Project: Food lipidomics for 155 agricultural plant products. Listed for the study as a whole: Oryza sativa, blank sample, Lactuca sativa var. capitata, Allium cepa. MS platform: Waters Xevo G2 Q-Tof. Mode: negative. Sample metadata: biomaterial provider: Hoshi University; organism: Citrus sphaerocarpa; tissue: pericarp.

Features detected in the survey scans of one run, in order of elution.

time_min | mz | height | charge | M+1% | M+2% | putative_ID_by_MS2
4.33 | 746.572 | 2.3e3 | - | - | - |
4.33 | 695.464 | 1.4e3 | 1 | 57 | - |
4.33 | 820.551 | 9.9e2 | - | - | - |
4.33 | 750.540 | 6.8e2 | - | - | - |
4.34 | 178.842 | 2.7e3 | - | - | - |
4.34 | 180.839 | 1.2e3 | - | - | - |
4.34 | 819.556 | 8.9e2 | - | - | - |
4.34 | 963.632 | 7.7e2 | - | - | - |
4.34 | 100.934 | 9.2e2 | - | - | - |
4.34 | 886.647 | 7.8e2 | - | - | - |
4.35 | 176.843 | 1.8e3 | - | - | - |
4.35 | 111.008 | 1.6e3 | - | - | - |
4.35 | 845.565 | 1.0e3 | - | - | - |
4.35 | 669.450 | 1.5e3 | - | - | - |
4.35 | 818.552 | 9.6e2 | - | - | - |
4.36 | 830.573 | 1.1e3 | 1 | 31 | - |
4.36 | 790.549 | 6.3e2 | - | - | - |
4.36 | 740.525 | 5.8e3 | - | - | - | C41H76NO8P [M-H]-
4.39 | 176.845 | 8.2e2 | - | - | - |
4.40 | 799.563 | 8.1e2 | - | - | - |
4.40 | 693.451 | 6.8e2 | 1 | 35 | - |
4.41 | 728.524 | 6.1e3 | 1 | 42 | 11 | PE 35:2, C40H76NO8P [M-H]-
4.42 | 671.466 | 2.1e3 | - | - | - |
4.43 | 816.575 | 3.4e3 | - | - | - |
4.43 | 909.653 | 8.3e2 | - | - | - |
4.43 | 411.385 | 1.7e3 | - | - | - |
4.43 | 670.455 | 7.3e2 | - | - | - |
4.44 | 817.579 | 1.7e3 | - | - | - |
4.45 | 825.576 | 1.6e3 | - | - | - |
4.45 | 672.471 | 8.6e2 | - | - | - |
4.45 | 716.524 | 8.3e3 | 1 | 43 | 10 | PE 34:1, C39H76NO8P [M-H]-
4.45 | 826.569 | 1.5e3 | - | - | - |
4.45 | 842.592 | 7.3e2 | - | - | - |
4.47 | 951.521 | 1.1e3 | 1 | 84 | 32 |
4.48 | 827.571 | 8.0e2 | - | - | - |
4.49 | 899.672 | 6.6e2 | 1 | 60 | - |
4.50 | 814.563 | 1.3e3 | - | - | - |
4.50 | 794.549 | 6.9e2 | - | - | - |
4.50 | 804.576 | 6.3e3 | 1 | 48 | 18 |
4.50 | 109.040 | 7.7e2 | - | - | - |
4.52 | 178.844 | 1.0e3 | - | - | - |
4.53 | 760.583 | 1.6e3 | - | - | - |
4.55 | 825.575 | 8.5e2 | - | - | - |
4.55 | 111.009 | 1.2e3 | - | - | - |
4.55 | 761.596 | 9.5e2 | - | - | - |
4.55 | 842.586 | 7.6e2 | - | - | - |
4.57 | 816.573 | 1.3e3 | - | - | - |
4.58 | 669.453 | 1.2e3 | - | - | - |
4.58 | 100.935 | 1.1e3 | - | - | - |
4.60 | 743.543 | 3.3e3 | - | - | - |
4.60 | 803.567 | 6.4e2 | - | - | - |
4.62 | 742.540 | 7.4e3 | - | - | - |
4.62 | 744.549 | 9.8e2 | - | - | - |
4.64 | 842.590 | 7.5e2 | - | - | - |
4.64 | 697.477 | 7.2e2 | - | - | - |
4.64 | 693.458 | 6.3e2 | - | - | - |
4.65 | 937.670 | 1.0e3 | 1 | 71 | - |
4.65 | 830.590 | 4.7e3 | 1 | 55 | - |
4.66 | 697.483 | 1.1e3 | - | - | - |
4.67 | 367.360 | 1.3e3 | - | - | - |
4.67 | 176.841 | 6.9e2 | - | - | - |
4.67 | 695.465 | 1.1e3 | - | - | - |
4.67 | 832.597 | 8.2e2 | 1 | 41 | - |
4.68 | 581.525 | 5.1e3 | 1 | 51 | - |
4.68 | 841.578 | 1.3e3 | - | - | - |
4.69 | 927.676 | 9.3e2 | - | - | - |
4.69 | 598.514 | 9.1e2 | 1 | 54 | - |
4.70 | 913.676 | 3.8e3 | 1 | 54 | 20 |
4.71 | 828.582 | 1.3e3 | - | - | - |
4.71 | 840.576 | 2.7e3 | - | - | - |
4.71 | 818.594 | 7.9e2 | - | - | - |
4.71 | 696.474 | 6.4e2 | - | - | - |
4.71 | 672.466 | 8.9e2 | - | - | - |
4.72 | 829.572 | 8.9e2 | - | - | - |
4.72 | 842.579 | 7.0e2 | - | - | - |
4.73 | 928.688 | 7.7e2 | - | - | - |
4.73 | 847.570 | 6.7e2 | - | - | - |
4.74 | 828.574 | 1.6e3 | - | - | - |
4.74 | 697.477 | 8.8e2 | - | - | - |
4.75 | 774.603 | 3.8e3 | 1 | 44 | 12 |
4.75 | 927.690 | 7.9e2 | - | - | - |
4.77 | 939.686 | 7.6e2 | 1 | 87 | - |
4.79 | 768.554 | 8.4e2 | 1 | 66 | - |
4.80 | 912.614 | 6.9e2 | - | - | - |
4.81 | 860.645 | 7.0e3 | - | - | - | C47H90NO12-
4.82 | 814.640 | 3.5e3 | 1 | 48 | - |
4.82 | 850.618 | 3.3e3 | 1 | 51 | 43 |
4.82 | 877.637 | 2.8e3 | 1 | 58 | - |
4.82 | 974.623 | 1.4e3 | - | - | - |
4.83 | 768.562 | 7.5e2 | - | - | - |
4.84 | 861.647 | 3.3e3 | 1 | 30 | - |
4.84 | 697.474 | 7.7e2 | - | - | - |
4.84 | 937.679 | 1.3e3 | - | - | - |
4.85 | 960.705 | 9.8e2 | - | - | - |
4.85 | 959.715 | 9.8e2 | - | - | - |
4.85 | 975.618 | 7.0e2 | - | - | - |
4.86 | 938.680 | 8.2e2 | - | - | - |
4.86 | 974.627 | 7.2e2 | - | - | - |
4.87 | 745.555 | 7.7e2 | - | - | - |
4.87 | 828.565 | 7.5e2 | - | - | - |
4.88 | 695.472 | 7.8e2 | - | - | - |
4.89 | 744.562 | 7.9e2 | - | - | - |
4.89 | 776.615 | 1.4e3 | - | - | - |
4.90 | 671.464 | 1.7e3 | - | - | - |
4.90 | 959.706 | 1.0e3 | - | - | - |
4.90 | 928.694 | 9.6e2 | - | - | - |
4.90 | 958.691 | 7.5e2 | - | - | - |
4.91 | 180.840 | 9.4e2 | - | - | - |
4.91 | 830.602 | 6.9e2 | 1 | 70 | - |
4.91 | 927.688 | 9.4e2 | - | - | - |
4.92 | 695.464 | 9.3e2 | - | - | - |
4.92 | 963.698 | 1.0e3 | - | - | - |
4.93 | 669.449 | 8.2e2 | - | - | - |
4.93 | 854.592 | 1.5e3 | 1 | 47 | - |
4.93 | 932.685 | 7.9e2 | - | - | - |
4.93 | 943.708 | 1.4e3 | - | - | - |
4.93 | 111.009 | 9.1e2 | - | - | - |
4.94 | 931.682 | 1.3e3 | - | - | - |
4.94 | 933.682 | 7.1e2 | - | - | - |
4.95 | 943.719 | 1.2e3 | - | - | - |
4.95 | 958.699 | 1.0e3 | - | - | - |
4.96 | 842.593 | 4.2e3 | 1 | 56 | - |
4.96 | 832.602 | 8.4e2 | - | - | - |
4.97 | 788.613 | 1.3e3 | - | - | - |
4.97 | 855.607 | 7.5e2 | - | - | - |
4.97 | 545.419 | 8.4e2 | - | - | - |
4.98 | 830.591 | 7.5e2 | - | - | - |
4.99 | 669.445 | 7.9e2 | - | - | - |
4.99 | 953.716 | 6.8e2 | 1 | 53 | - |
4.99 | 671.466 | 1.6e3 | - | - | - |
5.01 | 968.727 | 1.3e3 | 1 | 42 | - |
5.01 | 844.604 | 6.7e2 | - | - | - |
5.02 | 718.582 | 7.2e2 | 1 | 46 | - |
5.02 | 782.575 | 6.8e2 | - | - | - |
5.02 | 178.841 | 1.5e3 | - | - | - |
5.02 | 745.590 | 7.6e2 | 1 | 47 | - |
5.02 | 109.040 | 6.8e2 | - | - | - |
5.03 | 959.704 | 6.5e2 | - | - | - |
5.03 | 828.657 | 1.8e3 | - | - | - |
5.03 | 865.642 | 8.0e2 | - | - | - |
5.04 | 682.595 | 8.9e2 | - | - | - |
5.04 | 891.656 | 2.5e3 | 1 | 43 | - |
5.04 | 875.671 | 2.1e3 | 1 | 42 | - |
5.04 | 866.634 | 9.4e2 | - | - | - |
5.05 | 829.665 | 9.6e2 | 1 | 43 | - |
5.05 | 874.664 | 3.3e3 | 1 | 58 | 27 |
5.05 | 864.632 | 1.8e3 | 1 | 72 | - |
5.05 | 892.664 | 1.5e3 | - | - | - |
5.05 | 178.843 | 9.9e2 | - | - | - |
5.05 | 180.841 | 8.7e2 | - | - | - |
5.06 | 988.635 | 9.7e2 | - | - | - |
5.06 | 770.571 | 1.5e3 | - | - | - |
5.06 | 695.477 | 9.2e2 | - | - | - |
5.08 | 176.843 | 1.1e3 | - | - | - |
5.09 | 771.576 | 9.6e2 | - | - | - |
5.10 | 943.716 | 1.7e3 | - | - | - |
5.10 | 695.461 | 6.6e2 | - | - | - |
5.10 | 959.697 | 9.9e2 | - | - | - |
5.10 | 965.711 | 7.7e2 | - | - | - |
5.13 | 945.711 | 7.2e2 | - | - | - |
5.13 | 941.709 | 8.0e3 | 1 | 55 | - |
5.14 | 958.701 | 1.5e3 | - | - | - |
5.15 | 609.558 | 5.1e3 | 1 | 49 | - |
5.15 | 697.487 | 6.6e2 | - | - | - |
5.15 | 669.449 | 6.5e2 | - | - | - |
5.16 | 955.727 | 2.3e3 | 1 | 76 | - |
5.16 | 111.008 | 9.3e2 | - | - | - |
5.16 | 945.691 | 7.1e2 | - | - | - |
5.16 | 626.550 | 9.6e2 | 1 | 44 | - |
5.16 | 842.589 | 8.7e2 | - | - | - |
5.17 | 959.716 | 7.3e2 | - | - | - |
5.17 | 610.556 | 1.8e3 | - | - | - |
5.17 | 858.622 | 8.5e2 | - | - | - |
5.18 | 868.610 | 1.4e3 | - | - | - |
5.19 | 695.466 | 6.6e2 | - | - | - |
5.19 | 967.724 | 2.8e3 | 1 | 67 | 23 |
5.19 | 688.566 | 1.2e3 | - | - | - |
5.19 | 869.608 | 8.7e2 | 1 | 27 | - |
5.19 | 698.598 | 2.0e3 | - | - | - |
5.19 | 957.707 | 1.1e3 | - | - | - |
5.20 | 715.590 | 1.0e3 | 1 | 35 | - |
5.20 | 858.634 | 8.9e2 | - | - | - |
5.21 | 856.612 | 1.9e3 | - | - | - |
5.21 | 191.019 | 1.3e3 | - | - | - |
5.21 | 395.390 | 1.6e3 | - | - | - |
5.22 | 652.586 | 8.3e2 | - | - | - |
5.22 | 697.479 | 6.6e2 | - | - | - |
5.22 | 969.724 | 7.4e2 | - | - | - |
5.25 | 857.613 | 1.6e3 | 1 | 40 | - |
5.25 | 998.721 | 1.1e3 | - | - | - |
5.25 | 180.838 | 7.1e2 | - | - | - |
5.26 | 696.615 | 2.7e3 | 1 | 65 | 14 |
5.26 | 857.601 | 1.1e3 | - | - | - |
5.26 | 973.728 | 8.4e2 | - | - | - |
5.27 | 796.590 | 2.3e3 | 1 | 45 | 15 |
5.27 | 732.594 | 1.4e3 | 1 | 52 | 45 |
5.27 | 742.616 | 1.2e3 | 1 | 59 | - |
5.28 | 1002.657 | 1.9e3 | 1 | 72 | 23 |
5.28 | 759.610 | 1.8e3 | 1 | 42 | - |
5.28 | 888.679 | 8.5e3 | 1 | 53 | 15 | C49H94NO12-
5.28 | 842.672 | 4.4e3 | 1 | 63 | 18 |
5.28 | 878.650 | 4.3e3 | 1 | 51 | 42 |
5.28 | 905.667 | 3.6e3 | 1 | 51 | 19 |
5.31 | 940.642 | 6.6e2 | - | - | - |
5.32 | 784.586 | 1.5e3 | 1 | 42 | - |
5.33 | 785.602 | 7.4e2 | - | - | - |
5.34 | 955.722 | 3.3e3 | - | - | - |
5.35 | 957.725 | 8.3e2 | - | - | - |
5.36 | 956.729 | 2.3e3 | 1 | 31 | - |
5.37 | 109.040 | 7.8e2 | - | - | - |
5.37 | 987.729 | 6.4e2 | 1 | 44 | - |
5.37 | 960.712 | 8.6e2 | 1 | 44 | - |
5.38 | 671.473 | 1.2e3 | - | - | - |
5.38 | 695.468 | 6.5e2 | - | - | - |
5.39 | 959.712 | 1.2e3 | - | - | - |
5.39 | 971.745 | 8.7e2 | - | - | - |
5.39 | 672.460 | 6.7e2 | - | - | - |
5.39 | 986.730 | 1.1e3 | - | - | - |
5.39 | 669.445 | 6.5e2 | - | - | - |
5.40 | 111.008 | 7.3e2 | - | - | - |
5.40 | 970.742 | 2.1e3 | - | - | - |
5.40 | 986.706 | 7.8e2 | - | - | - |
5.41 | 871.636 | 1.3e3 | - | - | - |
5.41 | 862.644 | 8.6e2 | 1 | 43 | - |
5.41 | 889.670 | 7.3e2 | - | - | - |
5.42 | 872.683 | 1.9e3 | 1 | 41 | - |
5.43 | 682.604 | 8.5e2 | - | - | - |
5.44 | 712.615 | 1.1e3 | 1 | 72 | 25 |
5.44 | 729.603 | 1.1e3 | - | - | - |
5.44 | 744.634 | 7.6e2 | 1 | 69 | - |
5.44 | 870.630 | 2.4e3 | - | - | - |
5.44 | 712.606 | 1.4e3 | 1 | 58 | - |
5.44 | 698.630 | 1.4e3 | 1 | 65 | - |
5.44 | 666.606 | 7.3e2 | - | - | - |
5.44 | 734.603 | 1.4e3 | - | - | - |
5.45 | 871.669 | 7.2e2 | - | - | - |
5.45 | 735.617 | 7.1e2 | - | - | - |
5.45 | 858.612 | 8.8e2 | - | - | - |
5.45 | 761.634 | 8.8e2 | - | - | - |
5.45 | 730.599 | 7.8e2 | - | - | - |
5.47 | 858.626 | 7.3e2 | - | - | - |
5.47 | 974.734 | 6.9e2 | - | - | - |
5.47 | 672.473 | 6.5e2 | - | - | - |
5.47 | 695.471 | 6.4e2 | 1 | 71 | - |
5.47 | 191.019 | 1.6e3 | - | - | - |
5.47 | 860.638 | 9.4e2 | - | - | - |
5.48 | 573.453 | 2.4e3 | 1 | 56 | 8 |
5.48 | 109.041 | 7.2e2 | - | - | - |
5.48 | 871.623 | 1.6e3 | - | - | - |
5.49 | 746.620 | 1.2e3 | - | - | - |
5.49 | 1002.705 | 1.2e3 | - | - | - |
5.50 | 870.618 | 2.2e3 | - | - | - |
5.50 | 773.625 | 1.2e3 | - | - | - |
5.50 | 712.620 | 7.3e2 | - | - | - |
5.51 | 810.603 | 1.7e3 | 1 | 51 | - |
5.51 | 710.634 | 1.1e3 | - | - | - |
5.51 | 892.673 | 1.9e3 | - | - | - |
5.51 | 1001.700 | 1.7e3 | - | - | - |
5.51 | 919.687 | 1.6e3 | 1 | 45 | - |
5.51 | 746.607 | 1.3e3 | - | - | - |
5.52 | 902.694 | 3.4e3 | - | - | - |
5.52 | 904.706 | 8.8e2 | - | - | - |
5.52 | 867.635 | 1.5e3 | 1 | 54 | - |
5.52 | 756.635 | 6.4e2 | - | - | - |
5.52 | 892.663 | 2.0e3 | 1 | 54 | 62 |
5.52 | 856.684 | 1.2e3 | - | - | - |
5.52 | 1017.669 | 7.0e2 | - | - | - |
5.53 | 903.695 | 1.8e3 | - | - | - |
5.53 | 710.625 | 1.2e3 | 1 | 48 | - |
5.54 | 1001.739 | 7.3e2 | - | - | - |
5.54 | 871.612 | 6.6e2 | - | - | - |
5.54 | 879.634 | 6.4e2 | - | - | - |
5.55 | 798.602 | 5.1e3 | 1 | 47 | - |
5.56 | 180.840 | 8.9e2 | - | - | - |
5.57 | 531.441 | 1.9e4 | 1 | 41 | 9 | C34H59O4-
5.57 | 532.443 | 6.8e3 | 1 | 26 | 5 |
5.58 | 969.740 | 3.5e3 | 1 | 67 | - |
5.58 | 594.439 | 7.3e2 | - | - | - |
5.59 | 691.426 | 1.2e3 | - | - | - |
5.59 | 959.711 | 6.9e2 | 1 | 58 | - |
5.63 | 983.743 | 8.0e2 | - | - | - |
5.64 | 180.836 | 7.1e2 | - | - | - |
5.64 | 886.681 | 6.8e2 | - | - | - |
5.64 | 637.589 | 1.6e3 | 1 | 48 | - |
5.64 | 882.654 | 4.8e3 | - | - | - |
5.66 | 871.620 | 1.5e3 | 1 | 66 | 67 |
5.67 | 881.650 | 7.6e3 | - | - | - |
5.67 | 898.640 | 1.4e3 | - | - | - |
5.68 | 883.655 | 1.4e3 | 1 | 65 | - |
5.69 | 743.617 | 2.0e3 | - | - | - |
5.69 | 727.628 | 1.1e3 | - | - | - |
5.69 | 680.620 | 2.1e3 | 1 | 46 | 10 |
5.69 | 717.598 | 7.1e2 | - | - | - |
5.70 | 191.023 | 7.3e2 | - | - | - |
5.71 | 840.599 | 9.6e2 | - | - | - |
5.71 | 712.649 | 6.4e2 | - | - | - |
5.71 | 726.626 | 2.6e3 | - | - | - |
5.71 | 716.596 | 1.9e3 | - | - | - |
5.71 | 842.608 | 7.5e2 | - | - | - |
5.71 | 718.599 | 7.3e2 | - | - | - |
5.72 | 748.621 | 6.5e2 | - | - | - |
5.72 | 744.622 | 1.2e3 | - | - | - |
5.74 | 671.463 | 1.2e3 | - | - | - |
5.74 | 917.707 | 1.2e3 | 1 | 49 | - |
5.75 | 884.631 | 7.6e2 | - | - | - |
5.75 | 916.709 | 2.2e3 | 1 | 51 | 28 |
5.75 | 933.694 | 9.8e2 | - | - | - |
5.75 | 1030.695 | 6.6e2 | - | - | - |
5.75 | 787.641 | 6.4e2 | - | - | - |
5.76 | 724.644 | 7.0e2 | - | - | - |
5.76 | 907.678 | 7.2e2 | 1 | 89 | - |
5.77 | 423.420 | 6.2e3 | - | - | - |
5.77 | 825.621 | 1.3e3 | - | - | - |
5.78 | 934.702 | 7.7e2 | - | - | - |
5.78 | 843.633 | 7.6e2 | - | - | - |
5.78 | 909.690 | 6.7e2 | - | - | - |
5.78 | 812.618 | 4.5e3 | - | - | - |
5.78 | 824.613 | 2.3e3 | - | - | - |
5.80 | 669.449 | 7.4e2 | 1 | 39 | - |
5.80 | 813.620 | 2.4e3 | 1 | 33 | - |
5.80 | 869.647 | 1.9e3 | - | - | - |
5.81 | 695.461 | 9.6e2 | - | - | - |
5.82 | 824.622 | 9.2e2 | - | - | - |
5.82 | 870.643 | 9.8e2 | - | - | - |
5.83 | 857.648 | 1.2e3 | 1 | 53 | - |
5.83 | 546.457 | 9.0e2 | - | - | - |
5.83 | 545.459 | 1.4e3 | - | - | - |
5.85 | 881.649 | 9.4e2 | 1 | 63 | - |
5.85 | 176.843 | 1.0e3 | - | - | - |
5.85 | 858.655 | 6.5e2 | - | - | - |
5.87 | 718.615 | 8.0e2 | 1 | 59 | - |
5.87 | 682.639 | 6.8e2 | - | - | - |
5.88 | 745.630 | 1.3e3 | - | - | - |
5.88 | 671.460 | 9.9e2 | - | - | - |
5.88 | 900.710 | 9.3e2 | - | - | - |
5.88 | 800.617 | 8.0e2 | 1 | 60 | - |
5.88 | 812.612 | 9.3e2 | - | - | - |
5.89 | 672.469 | 7.1e2 | - | - | - |
5.89 | 109.040 | 6.9e2 | - | - | - |
5.89 | 728.642 | 1.3e3 | - | - | - |
5.92 | 740.636 | 1.1e3 | - | - | - |
5.92 | 789.658 | 6.9e2 | - | - | - |
5.93 | 757.629 | 8.2e2 | 1 | 51 | 31 |
5.93 | 176.845 | 7.5e2 | - | - | - |
5.93 | 694.636 | 7.2e2 | 1 | 24 | - |
5.93 | 730.605 | 6.4e2 | - | - | - |
5.93 | 710.633 | 1.2e3 | 1 | 59 | - |
5.96 | 883.666 | 8.3e3 | 1 | 65 | 22 |
5.96 | 873.638 | 1.8e3 | 1 | 57 | 53 |
5.99 | 900.655 | 1.2e3 | 1 | 57 | 23 |
6.00 | 322.707 | 7.3e2 | - | - | - |
6.01 | 671.461 | 9.9e2 | - | - | - |
6.02 | 158.975 | 1.3e3 | - | - | - |
6.03 | 845.650 | 2.0e3 | 1 | 63 | - |
6.03 | 671.472 | 1.0e3 | - | - | - |
6.04 | 176.843 | 1.2e3 | - | - | - |
6.04 | 826.632 | 5.5e3 | 1 | 53 | - |
6.04 | 765.615 | 6.4e2 | - | - | - |
6.04 | 180.841 | 8.5e2 | - | - | - |
6.05 | 857.649 | 1.8e3 | 1 | 71 | - |
6.06 | 437.436 | 9.4e2 | 1 | 46 | - |
6.06 | 100.933 | 1.5e3 | - | - | - |
6.07 | 561.477 | 6.5e2 | - | - | - |
6.07 | 828.638 | 9.3e2 | - | - | - |
6.09 | 559.473 | 9.7e3 | 1 | 40 | - | C36H63O4-
6.09 | 423.421 | 1.3e3 | - | - | - |
6.11 | 871.665 | 7.8e2 | 1 | 60 | - |
6.13 | 191.020 | 7.4e2 | - | - | - |
6.15 | 869.558 | 8.3e2 | - | - | - |
6.18 | 859.665 | 1.1e4 | 1 | 56 | 19 |
6.18 | 849.636 | 2.7e3 | 1 | 55 | 46 |
6.24 | 877.658 | 8.9e2 | - | - | - |
6.24 | 903.679 | 7.1e2 | - | - | - |
6.24 | 191.020 | 8.2e2 | - | - | - |
6.26 | 885.682 | 5.6e3 | - | - | - |
6.26 | 887.690 | 1.1e3 | - | - | - |
6.26 | 902.671 | 8.5e2 | - | - | - |
6.27 | 886.686 | 3.6e3 | - | - | - |
6.27 | 875.655 | 1.3e3 | - | - | - |
6.27 | 158.977 | 1.1e3 | - | - | - |
6.28 | 877.649 | 9.2e2 | - | - | - |
6.29 | 840.650 | 2.8e3 | 1 | 39 | - |
6.29 | 191.018 | 1.1e3 | - | - | - |
6.34 | 451.452 | 4.2e3 | 1 | 37 | 11 |
6.36 | 671.464 | 1.3e3 | - | - | - |
6.36 | 828.639 | 7.4e2 | - | - | - |
6.37 | 695.465 | 6.9e2 | - | - | - |
6.39 | 109.040 | 6.8e2 | - | - | - |
6.40 | 873.681 | 1.3e3 | - | - | - |
6.42 | 158.974 | 1.3e3 | - | - | - |
6.43 | 874.688 | 9.5e2 | - | - | - |
6.43 | 180.840 | 9.0e2 | - | - | - |
6.47 | 191.016 | 6.8e2 | - | - | - |
6.48 | 671.476 | 9.2e2 | - | - | - |
6.49 | 1443.919 | 6.4e2 | - | - | - |
6.49 | 695.469 | 7.3e2 | - | - | - |
6.52 | 854.663 | 9.3e2 | - | - | - |
6.53 | 180.838 | 9.5e2 | - | - | - |
6.54 | 191.020 | 9.2e2 | - | - | - |
6.54 | 855.660 | 7.9e2 | - | - | - |
